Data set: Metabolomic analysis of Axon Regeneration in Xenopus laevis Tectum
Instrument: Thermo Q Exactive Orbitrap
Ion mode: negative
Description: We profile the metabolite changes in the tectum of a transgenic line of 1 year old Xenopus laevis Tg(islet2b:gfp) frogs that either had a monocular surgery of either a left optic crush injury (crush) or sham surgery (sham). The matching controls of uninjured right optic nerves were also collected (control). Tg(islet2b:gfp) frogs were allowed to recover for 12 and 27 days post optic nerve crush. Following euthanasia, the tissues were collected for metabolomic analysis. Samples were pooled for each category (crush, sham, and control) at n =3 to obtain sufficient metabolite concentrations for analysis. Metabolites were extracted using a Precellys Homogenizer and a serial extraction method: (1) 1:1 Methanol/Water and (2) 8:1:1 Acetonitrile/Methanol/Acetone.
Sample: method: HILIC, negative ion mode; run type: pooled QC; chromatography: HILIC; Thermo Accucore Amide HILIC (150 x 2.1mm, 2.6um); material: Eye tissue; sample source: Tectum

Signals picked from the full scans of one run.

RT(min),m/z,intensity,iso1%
2.69,218.9860,8.4e2,-
2.72,172.0828,1.7e4,-
2.72,112.9822,1.5e4,-
2.72,197.8020,7.8e3,-
2.72,362.9700,3.8e3,-
2.72,113.0162,2.6e3,-
2.72,218.1297,1.7e3,-
2.72,87.7110,1.4e3,-
2.72,790.5405,1.1e3,-
2.72,240.9939,7.2e2,-
2.76,194.9882,2.4e4,6
2.76,164.0041,2.3e4,-
2.76,135.9700,2.3e4,-
2.76,181.0361,2.2e4,8
2.76,172.0907,2.2e4,-
2.76,345.1836,2.1e4,25
2.76,128.9586,2.0e4,-
2.76,300.0969,2.0e4,-
2.76,180.8990,1.7e4,-
2.76,107.9927,1.7e4,-
2.76,180.9725,1.6e4,-
2.76,171.0072,1.6e4,-
2.76,215.1380,1.6e4,-
2.76,314.1126,1.6e4,-
2.76,206.0125,1.5e4,-
2.76,259.8164,1.3e4,-
2.76,197.8122,1.3e4,-
2.76,218.1030,1.3e4,-
2.76,129.9748,1.3e4,-
2.76,418.0813,1.2e4,-
2.76,248.9606,1.2e4,-
2.76,160.8428,1.2e4,-
2.76,153.9913,1.1e4,-
2.76,187.1064,1.1e4,-
2.76,170.8701,1.1e4,-
2.76,134.0462,1.1e4,-
2.76,222.0801,1.0e4,-
2.76,105.9593,9.8e3,-
2.76,138.0046,9.3e3,-
2.76,146.9378,8.9e3,-
2.76,254.0123,8.9e3,-
2.76,245.7524,8.7e3,-
2.76,137.0082,8.4e3,-
2.76,298.9432,8.2e3,-
2.76,252.0143,8.2e3,-
2.76,321.1030,7.6e3,-
2.76,422.2305,7.5e3,-
2.76,231.0709,6.6e3,-
2.76,312.9732,6.3e3,-
2.76,163.8386,6.3e3,-
2.76,259.0013,6.3e3,-
2.76,249.0994,6.2e3,-
2.76,262.9762,5.9e3,-
2.76,121.0033,5.8e3,-
2.76,316.9481,5.2e3,-
2.76,254.0802,5.1e3,-
2.76,206.7890,5.1e3,-
2.76,199.7995,5.0e3,-
2.76,288.0882,5.0e3,-
2.76,173.0042,4.9e3,-
2.76,368.0842,4.7e3,-
2.76,180.9887,4.7e3,-
2.76,188.8970,4.5e3,-
2.76,157.8713,4.2e3,-
2.76,204.7911,4.2e3,-
2.76,190.0538,4.2e3,-
2.76,286.0895,4.1e3,-
2.76,311.1689,4.1e3,-
2.76,265.1482,4.1e3,-
2.76,203.0182,4.0e3,-
2.76,208.7862,3.8e3,-
2.76,131.0353,3.8e3,-
2.76,433.2361,3.8e3,-
2.76,102.9556,3.5e3,-
2.76,146.9650,3.5e3,-
2.76,518.0747,3.4e3,-
2.76,245.9888,3.4e3,-
2.76,117.0195,3.3e3,-
2.76,167.9311,3.2e3,-
2.76,131.9892,3.2e3,-
2.76,332.1232,3.1e3,-
2.76,190.8940,3.1e3,-
2.76,302.0650,3.0e3,-
2.76,419.2206,2.8e3,-
2.76,258.8191,2.7e3,-
2.76,405.2049,2.7e3,-
2.76,378.9454,2.6e3,-
2.76,181.8368,2.5e3,-
2.76,432.0969,2.5e3,-
2.76,173.0828,2.4e3,-
2.76,150.0023,2.4e3,-
2.76,150.9408,2.4e3,-
2.76,256.8222,2.2e3,-
2.76,486.0686,1.9e3,-
2.76,158.0715,1.8e3,-
2.76,325.1075,1.6e3,-
2.76,387.2309,1.5e3,-
2.76,116.0243,1.4e3,-
2.76,237.0904,1.4e3,-
2.76,231.9837,1.3e3,-
2.76,87.7084,1.2e3,-
2.76,195.8837,1.2e3,-
2.76,191.9967,9.7e2,-
2.78,344.9793,2.1e4,-
2.78,168.9887,2.0e4,-
2.78,172.0814,8.5e3,-
2.78,138.8591,5.9e3,-
2.78,172.1086,4.8e3,-
2.78,423.2075,3.8e3,-
2.78,130.9916,3.6e3,-
2.78,218.0877,3.3e3,-
2.78,112.9963,3.1e3,-
2.78,380.9424,3.0e3,-
2.78,179.8397,2.7e3,-
2.78,281.0993,2.5e3,-
2.78,163.9849,2.2e3,-
2.78,335.9987,2.0e3,-
2.78,438.2435,2.0e3,-
2.78,215.1318,1.6e3,-
2.78,197.8337,1.6e3,-
2.78,87.7118,1.5e3,-
2.78,112.9928,9.7e2,-
2.81,112.9727,2.9e3,-
2.81,353.0763,2.3e3,-
2.85,498.2801,1.6e3,-
2.88,160.9945,2.0e3,-
2.91,294.9824,1.1e4,-
2.94,180.8991,2.3e4,-
2.94,300.0971,1.9e4,16
2.94,164.0041,1.9e4,-
2.94,158.8460,1.9e4,-
2.94,170.8702,1.8e4,-
2.94,178.8149,1.7e4,-
2.94,259.8165,1.5e4,-
2.94,336.0781,1.4e4,-
2.94,146.9378,1.3e4,-
2.94,209.8334,1.2e4,-
2.94,176.8167,1.1e4,-
2.94,189.9311,1.1e4,-
2.94,172.8672,1.1e4,-
2.94,218.8169,1.1e4,-
2.94,118.0036,1.1e4,-
2.94,220.8141,1.1e4,-
2.94,287.0784,9.9e3,9
2.94,157.8718,9.6e3,-
2.94,218.1031,9.6e3,-
2.94,138.0047,9.4e3,-
2.94,110.9989,8.9e3,-
2.94,171.0073,8.8e3,-
2.94,105.9593,8.0e3,-
2.94,191.8546,7.2e3,-
2.94,182.8962,7.1e3,-
2.94,173.0937,6.4e3,-
2.94,157.8702,6.3e3,-
2.94,199.7997,6.1e3,-
2.94,214.8796,6.1e3,-
2.94,172.0268,5.8e3,-
2.94,136.9089,5.8e3,-
2.94,185.8652,5.7e3,-
2.94,236.0808,5.4e3,-
2.94,117.0183,5.1e3,-
2.94,172.0793,5.0e3,-
2.94,219.8552,4.8e3,-
2.94,164.8992,4.6e3,-
2.94,188.9326,4.5e3,-
2.94,177.8442,4.4e3,-
2.94,387.0784,4.3e3,-
2.94,172.0624,4.1e3,-
2.94,146.9651,4.0e3,-
2.94,167.9312,3.9e3,-
2.94,180.8117,3.7e3,-
2.94,273.8276,3.6e3,-
2.94,226.8238,3.5e3,-
2.94,192.9285,3.5e3,-
2.94,272.0624,3.3e3,-
2.94,159.8592,3.2e3,-
2.94,179.8414,3.0e3,-
2.94,163.8464,2.5e3,-
2.94,309.0667,2.5e3,-
2.94,243.7957,2.4e3,-
2.94,315.1162,2.4e3,-
2.94,247.7898,2.3e3,-
2.94,210.8236,2.0e3,-
2.94,180.0521,2.0e3,-
2.94,238.8581,1.9e3,-
2.94,71.5204,1.8e3,-
2.94,146.9075,1.8e3,-
2.94,165.8358,1.8e3,-
2.94,133.9907,1.7e3,-
2.94,172.1188,1.6e3,-
2.94,172.1283,1.3e3,-
2.94,87.7142,1.2e3,-
2.94,165.0184,1.1e3,-
2.94,271.0688,1.0e3,-
2.94,84.0078,1.0e3,-
2.99,107.9927,2.1e4,-
2.99,345.1837,2.1e4,-
2.99,194.9882,2.1e4,-
2.99,156.0559,1.9e4,-
2.99,174.0945,1.6e4,-
2.99,195.8148,9.5e3,-
2.99,195.8158,8.8e3,-
2.99,166.8325,8.4e3,-
2.99,134.0463,8.4e3,-
2.99,224.8267,8.0e3,-
2.99,155.9697,7.9e3,-
2.99,222.8297,7.8e3,-
2.99,172.0644,4.8e3,-
2.99,329.1316,4.4e3,-
2.99,318.0874,4.0e3,-
2.99,221.8523,3.9e3,-
2.99,157.8623,3.6e3,-
2.99,433.2363,3.4e3,-
2.99,423.2079,3.4e3,-
2.99,112.9523,3.3e3,-
2.99,179.9022,3.2e3,-
2.99,245.7927,3.2e3,-
2.99,222.8112,3.0e3,-
2.99,302.0652,2.9e3,-
2.99,296.9817,2.6e3,-
2.99,215.8683,2.3e3,-
2.99,195.8174,2.3e3,-
2.99,197.7333,2.3e3,-
2.99,258.0539,2.2e3,-
2.99,157.9668,2.2e3,-
2.99,213.8026,2.0e3,-
2.99,197.7796,2.0e3,-
2.99,159.8780,2.0e3,-
2.99,190.9967,2.0e3,-
2.99,230.9861,1.8e3,-
2.99,216.8767,1.8e3,-
2.99,261.8133,1.7e3,-
2.99,297.8694,1.6e3,-
2.99,237.0994,1.6e3,-
2.99,223.8493,1.3e3,-
2.99,197.8824,1.2e3,-
2.99,137.9658,1.2e3,-
2.99,158.9868,9.7e2,-
3.02,105.0182,9.3e3,-
3.02,172.0806,5.4e3,-
3.02,172.1003,4.0e3,-
3.02,789.4141,2.2e3,-
3.02,91.0066,2.1e3,-
3.02,208.0592,2.1e3,-
3.02,157.0635,1.6e3,-
3.02,88.9868,1.4e3,-
3.02,211.8056,1.3e3,-
3.02,149.0447,1.3e3,-
3.02,280.9832,1.3e3,-
3.05,172.1099,4.0e3,-
3.05,91.0254,3.6e3,-
3.05,91.0087,1.6e3,-
3.05,90.0086,1.3e3,-
3.05,172.0465,1.1e3,-
3.08,112.9967,2.5e3,-
3.17,214.0215,2.2e4,-
3.17,245.9474,1.0e4,-
3.17,137.0082,9.7e3,-
3.17,236.9845,7.8e3,-
3.17,254.0801,4.5e3,-
3.17,172.1483,4.4e3,-
3.17,172.1090,4.3e3,-
3.17,129.0183,2.8e3,-
3.17,300.0410,2.8e3,-
3.17,850.5615,1.9e3,-
3.17,248.9247,1.8e3,-
3.17,172.0566,1.6e3,-
3.17,395.1761,1.6e3,-
3.17,87.7125,1.3e3,-
3.22,185.0216,8.4e3,-
3.22,187.0023,7.3e3,-
3.22,171.0071,4.0e3,-
3.22,90.9928,3.2e3,-
3.22,150.0023,2.7e3,-
3.22,187.0185,2.2e3,-
3.22,131.0340,1.9e3,-
3.22,307.0845,1.2e3,-
3.22,84.9571,1.2e3,-
3.22,802.5612,1.1e3,-
3.22,87.7147,9.6e2,-
3.22,824.5457,9.0e2,-
3.25,247.0631,2.1e3,-
3.25,163.0046,2.0e3,-
3.28,105.0182,2.2e4,-
3.28,107.9927,2.1e4,-
3.28,197.0312,1.2e4,-
3.28,118.0135,1.1e4,-
3.28,265.0193,7.9e3,-
3.28,134.0462,7.3e3,-
3.28,89.0232,4.2e3,-
3.28,195.0505,4.1e3,-
3.28,776.5460,3.7e3,-
3.28,103.0025,3.6e3,-
3.28,276.0991,2.9e3,-
3.28,339.2002,2.6e3,-
3.28,520.9106,1.3e3,-
3.28,217.8653,1.1e3,-
3.31,180.8990,2.3e4,-
3.31,248.9606,1.9e4,-
3.31,129.9748,1.5e4,-
3.31,316.9482,8.4e3,-
3.31,264.9346,6.4e3,-
3.31,115.0026,6.0e3,-
3.31,130.9556,6.0e3,-
3.31,325.1846,5.7e3,-
3.31,196.9465,5.1e3,-
3.31,249.9421,5.1e3,-
3.31,146.9650,4.8e3,-
3.31,384.9358,4.0e3,-
3.31,332.9223,3.3e3,-
3.31,188.9994,2.8e3,-
3.31,197.9628,2.7e3,-
3.31,238.9316,2.6e3,-
3.31,191.9313,2.6e3,-
3.31,170.9434,2.5e3,-
3.31,191.9285,2.2e3,-
3.31,91.0117,2.1e3,-
3.31,259.9631,2.1e3,-
3.31,145.9489,2.0e3,-
3.31,296.9567,2.0e3,-
3.31,194.9238,1.9e3,-
3.31,400.9098,1.9e3,-
3.31,789.3837,1.8e3,-
3.31,174.9376,1.8e3,-
3.31,452.9232,1.8e3,-
3.31,322.1064,1.4e3,-
3.31,87.0075,1.4e3,-
3.31,119.9750,1.2e3,-
3.31,248.0401,1.1e3,-
3.31,178.9036,9.4e2,-
3.34,91.0043,1.5e4,10
3.34,789.3530,1.4e3,-
3.37,172.0968,4.0e3,-
3.37,236.0804,3.4e3,-
3.37,218.0986,3.0e3,-
3.37,232.9317,2.2e3,-
3.37,119.9459,2.2e3,-
3.37,209.0412,1.8e3,-
3.37,261.0995,1.6e3,-
3.39,135.9700,1.8e4,-
3.39,134.0462,7.6e3,-
3.39,804.5774,5.5e3,38
3.39,267.9531,5.4e3,-
3.39,164.1015,2.7e3,-
3.39,127.0003,2.5e3,-
3.39,184.0190,2.4e3,-
3.39,777.5493,1.8e3,-
3.39,170.0230,1.6e3,-
3.39,425.2045,1.5e3,-
3.39,766.5168,1.4e3,-
3.43,84.9894,4.3e3,-
3.47,186.0014,2.2e4,7
3.47,194.9882,1.6e4,-
3.47,139.0010,1.3e4,-
3.47,172.1111,4.6e3,-
3.47,224.9827,3.2e3,-
3.47,288.0816,7.6e2,-
3.50,138.8592,2.4e4,-
3.50,180.8990,2.4e4,-
3.50,172.0933,8.7e3,-
3.50,172.0955,6.2e3,-
3.50,195.8052,5.7e3,-
3.50,218.0878,5.0e3,-
3.50,218.0887,4.1e3,-
3.50,247.1282,3.1e3,-
3.50,167.9312,3.0e3,-
3.50,161.0713,2.1e3,-
3.50,226.1348,1.4e3,-
3.50,140.9118,9.2e2,-
3.54,352.0729,1.3e4,-
3.54,148.9517,5.5e3,-
3.54,112.9900,1.6e3,-
3.54,260.0390,1.4e3,-
3.57,107.9927,1.6e4,-
3.57,126.9349,1.2e4,-
3.57,172.0269,8.1e3,-
3.57,218.8170,5.3e3,-
3.57,172.0625,4.8e3,-
3.57,199.8095,4.6e3,-
3.57,272.0625,2.8e3,-
3.57,195.8180,1.7e3,-
3.57,280.9832,1.4e3,-
3.57,116.0243,1.3e3,-
3.57,373.2151,1.2e3,-
3.57,146.8910,1.2e3,-
3.60,187.1065,1.7e4,-
3.60,195.8057,8.8e3,-
3.60,174.0878,8.3e3,-
3.60,239.7603,6.0e3,-
3.60,158.0715,3.1e3,-
3.60,245.7525,2.6e3,-
3.60,138.0187,2.5e3,-
3.60,286.0724,2.4e3,-
3.60,87.7146,1.6e3,-
3.60,222.8112,1.6e3,-
3.60,211.8306,1.4e3,-
3.60,202.1256,1.1e3,-
3.63,197.8027,1.3e4,-
3.63,241.7578,8.3e3,-
3.63,159.8686,7.5e3,-
